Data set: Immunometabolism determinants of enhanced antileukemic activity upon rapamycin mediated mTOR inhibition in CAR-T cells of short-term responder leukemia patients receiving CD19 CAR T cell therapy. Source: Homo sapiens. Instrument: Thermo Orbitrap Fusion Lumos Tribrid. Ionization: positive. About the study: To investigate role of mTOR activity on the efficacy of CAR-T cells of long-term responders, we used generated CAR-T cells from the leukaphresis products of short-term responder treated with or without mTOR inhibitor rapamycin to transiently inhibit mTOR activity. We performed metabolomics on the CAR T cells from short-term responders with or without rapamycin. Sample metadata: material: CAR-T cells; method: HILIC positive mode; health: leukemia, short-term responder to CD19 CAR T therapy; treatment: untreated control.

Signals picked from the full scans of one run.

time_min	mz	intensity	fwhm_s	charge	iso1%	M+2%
0.40	100.076	7.7e5	12	-	-	-
0.42	121.966	1.2e6	2	-	-	-
0.44	130.159	1.3e6	18	-	-	-
0.44	247.094	5.5e5	53	-	-	-
0.44	207.124	4.6e5	55	-	-	-
0.44	193.006	1.5e5	52	-	-	-
0.44	318.191	1.3e5	40	-	-	-
0.45	103.131	8.7e5	10	-	-	-
0.45	165.113	4.5e5	63	-	-	-
0.45	137.071	1.4e5	55	-	-	-
0.45	308.186	1.3e5	8	-	-	-
0.46	310.919	2.2e5	42	1	25	-
0.46	290.269	2.0e5	50	-	-	-
0.48	81.045	1.1e6	16	-	-	-
0.48	98.071	1.1e6	5	-	-	-
0.48	85.076	5.5e5	2	-	-	-
0.48	125.071	3.7e5	55	-	-	-
0.48	113.071	3.2e5	3	-	-	-
0.48	169.966	1.5e5	51	-	-	-
0.48	109.076	1.3e5	55	-	-	-
0.48	224.176	1.2e5	53	-	-	-
0.51	139.123	6.1e5	13	-	-	-
0.52	126.111	3.0e5	66	-	-	-
0.53	103.131	8.7e5	11	-	-	-
0.53	138.091	5.8e5	40	1	10	-
0.53	152.071	1.3e5	54	-	-	-
0.53	146.989	1.2e5	7	-	-	-
0.54	208.999	2.2e5	51	-	-	-
0.54	131.162	1.6e5	33	-	-	-
0.54	84.064	1.3e5	56	-	-	-
0.54	211.997	1.3e5	21	-	-	-
0.54	432.238	1.2e5	45	-	-	-
0.54	102.131	1.7e5	10	-	-	-
0.54	548.327	1.4e5	29	-	-	-
0.56	124.076	2.1e5	55	-	-	-
0.56	454.425	2.0e5	53	1	46	-
0.56	203.220	1.3e5	28	-	-	-
0.57	180.102	1.2e5	53	-	-	-
0.58	144.989	2.9e5	20	-	-	-
0.58	121.101	2.0e5	56	-	-	-
0.60	336.202	1.5e5	54	-	-	-
0.61	227.009	1.3e5	52	-	-	-
0.62	220.170	1.6e5	55	-	-	-
0.63	289.257	4.3e5	55	-	-	-
0.64	139.123	6.5e5	6	-	-	-
0.65	211.993	3.8e5	51	-	-	-
0.65	168.983	2.6e5	53	-	-	-
0.65	214.253	1.3e5	25	-	-	-
0.66	254.018	2.9e5	52	-	-	-
0.66	482.405	1.9e5	56	-	-	-
0.66	438.379	1.8e5	55	-	-	-
0.66	512.415	1.2e5	49	-	-	-
0.67	250.025	6.0e5	53	-	-	-
0.68	166.097	7.4e5	56	-	-	-
0.68	230.004	2.5e5	42	-	-	-
0.68	209.154	1.6e5	54	-	-	-
0.68	212.165	1.4e5	47	-	-	-
0.68	392.228	1.2e5	41	-	-	-
0.69	100.076	7.6e5	9	1	9	-
0.69	337.143	1.2e5	31	-	-	-
0.70	222.149	1.7e5	55	-	-	-
0.70	128.107	1.6e5	55	-	-	-
0.70	139.075	1.4e5	27	-	-	-
0.70	193.122	1.2e5	19	-	-	-
0.71	388.254	1.2e5	53	-	-	-
0.72	300.202	1.7e5	58	-	-	-
0.73	253.021	1.2e6	52	-	-	-
0.74	210.009	4.1e5	53	-	-	-
0.74	310.201	2.9e5	67	-	-	-
0.74	179.118	2.3e5	53	-	-	-
0.75	81.045	7.5e5	8	-	-	-
0.75	228.020	5.8e5	55	-	-	-
0.77	123.964	5.2e5	27	-	-	-
0.77	233.915	2.1e5	14	-	-	-
0.77	397.963	2.0e5	53	-	-	-
0.77	211.997	1.6e5	4	-	-	-
0.77	335.011	1.5e5	4	-	-	-
0.77	200.128	1.4e5	34	-	-	-
0.77	507.300	1.3e5	16	-	-	-
0.78	230.140	3.8e5	63	-	-	-
0.78	251.185	2.0e5	53	-	-	-
0.78	191.154	1.8e5	42	-	-	-
0.78	136.112	1.6e5	53	-	-	-
0.78	426.394	1.2e5	14	-	-	-
0.79	270.243	1.3e5	54	-	-	-
0.81	100.076	8.8e5	4	-	-	-
0.81	290.160	1.8e5	56	-	-	-
0.82	139.123	7.0e5	13	-	-	-
0.82	170.118	2.5e5	63	-	-	-
0.82	330.264	2.1e5	55	-	-	-
0.82	130.086	1.7e5	55	-	-	-
0.82	218.154	1.6e5	54	-	-	-
0.82	468.389	1.2e5	11	-	-	-
0.82	195.138	1.2e5	29	-	-	-
0.83	157.170	1.5e5	44	-	-	-
0.84	550.628	4.5e5	65	-	-	-
0.84	198.149	2.0e5	56	-	-	-
0.84	111.055	1.5e5	54	-	-	-
0.84	364.142	1.3e5	14	-	-	-
0.86	258.206	1.4e5	25	-	-	-
0.86	179.107	1.3e5	55	-	-	-
0.88	268.923	2.7e5	30	-	-	-
0.88	113.060	1.4e5	37	-	-	-
0.88	131.962	1.2e5	12	-	-	-
0.89	155.107	1.2e5	54	-	-	-
0.90	148.097	6.6e5	54	-	-	-
0.90	352.321	2.7e5	55	-	-	-
0.90	279.093	2.4e5	56	-	-	-
0.90	254.024	1.7e5	46	-	-	-
0.90	169.086	1.7e5	57	-	-	-
0.91	244.191	3.1e5	55	-	-	-
0.91	277.191	1.7e5	46	-	-	-
0.91	142.123	1.4e5	55	-	-	-
0.92	116.107	2.7e5	56	-	-	-
0.92	147.977	1.8e5	11	-	-	-
0.93	130.159	1.4e6	26	-	-	-
0.93	492.324	1.3e6	3	1	39	-
0.93	419.235	6.6e5	3	1	23	-
0.93	363.172	3.2e5	3	-	-	-
0.94	256.300	3.4e5	66	-	-	-
0.94	533.350	1.4e5	3	-	-	-
0.95	898.784	7.8e5	4	1	55	-
0.95	896.768	4.6e5	3	1	63	-
0.95	872.768	3.7e5	3	-	-	-
0.95	848.767	3.4e5	7	1	61	-
0.95	870.751	2.7e5	4	1	56	-
0.95	196.126	1.5e5	34	-	-	-
0.95	822.754	1.5e5	2	-	-	-
0.95	894.754	1.4e5	3	-	-	-
0.96	144.988	5.5e5	9	-	-	-
0.96	144.989	3.8e5	5	-	-	-
0.96	714.624	3.6e5	4	1	54	-
0.96	874.784	3.5e5	10	1	87	-
0.96	851.788	1.8e5	2	-	-	-
0.96	603.535	1.6e5	3	-	-	-
0.97	665.608	8.5e5	5	1	43	-
0.97	399.347	8.2e5	3	-	-	-
0.97	721.506	5.7e5	3	1	46	-
0.97	614.572	4.1e5	4	-	-	-
0.97	850.251	3.9e5	3	1	75	56
0.97	343.311	3.8e5	4	-	-	-
0.97	877.803	3.4e5	6	-	-	-
0.97	551.503	3.4e5	9	-	-	-
0.97	672.614	3.0e5	2	-	-	-
0.97	367.993	2.3e5	2	-	-	-
0.97	272.150	1.8e5	53	-	-	-
0.97	99.044	1.6e5	22	-	-	-
0.98	698.498	1.1e6	4	1	42	-
0.98	299.062	1.1e6	6	1	26	-
0.98	355.284	1.1e6	4	-	-	-
0.98	605.550	9.6e5	5	1	46	-
0.98	702.213	8.6e5	4	1	68	34
0.98	577.519	7.0e5	5	1	46	-
0.98	776.231	6.5e5	4	1	56	60
0.98	628.551	6.1e5	4	1	48	-
0.98	415.037	6.1e5	5	-	-	-
0.98	461.246	5.4e5	3	-	-	-
0.98	662.572	4.2e5	4	-	-	-
0.98	684.203	3.9e5	3	1	60	-
0.98	683.614	3.8e5	6	-	-	-
0.98	297.279	3.1e5	10	-	-	-
0.98	308.026	3.1e5	6	-	-	-
0.98	641.572	3.0e5	5	-	-	-
0.98	593.514	2.8e5	4	-	-	-
0.98	430.089	2.4e5	4	-	-	-
0.98	670.467	2.2e5	4	-	-	-
0.99	628.195	1.2e6	3	1	53	33
0.99	445.120	7.9e5	5	1	41	-
0.99	248.059	7.6e5	6	-	-	-
0.99	281.051	6.6e5	5	-	-	-
0.99	391.284	5.2e5	5	-	-	-
0.99	429.089	4.9e5	6	-	-	-
0.99	682.363	3.5e5	6	-	-	-
0.99	639.556	2.4e5	5	-	-	-
0.99	639.342	2.3e5	3	-	-	-
1.00	70.923	1.4e6	4	-	-	-
1.00	653.571	1.3e6	5	1	50	-
1.00	72.815	9.5e5	5	-	-	-
1.00	393.086	6.7e5	3	-	-	-
1.00	322.078	6.1e5	5	-	-	-
1.00	95.060	5.6e5	66	-	-	-
1.00	461.316	3.0e5	2	-	-	-
1.00	71.034	2.5e5	3	-	-	-
1.00	163.582	2.5e5	3	-	-	-
1.00	653.442	2.2e5	4	-	-	-
1.00	575.503	1.3e5	6	-	-	-
1.01	72.705	1.2e6	5	-	-	-
1.01	339.289	1.0e6	6	-	-	-
1.01	554.176	9.4e5	4	-	-	-
1.01	297.083	7.0e5	6	-	-	-
1.01	555.176	6.9e5	4	1	47	-
1.01	689.611	6.4e5	5	-	-	-
1.01	70.924	5.9e5	4	-	-	-
1.01	515.338	5.8e5	5	-	-	-
1.01	659.287	4.7e5	7	-	-	-
1.01	72.816	4.1e5	5	-	-	-
1.01	159.326	3.2e5	5	-	-	-
1.01	701.314	3.1e5	3	-	-	-
1.01	493.296	2.9e5	3	-	-	-
1.02	223.064	1.2e6	6	-	-	-
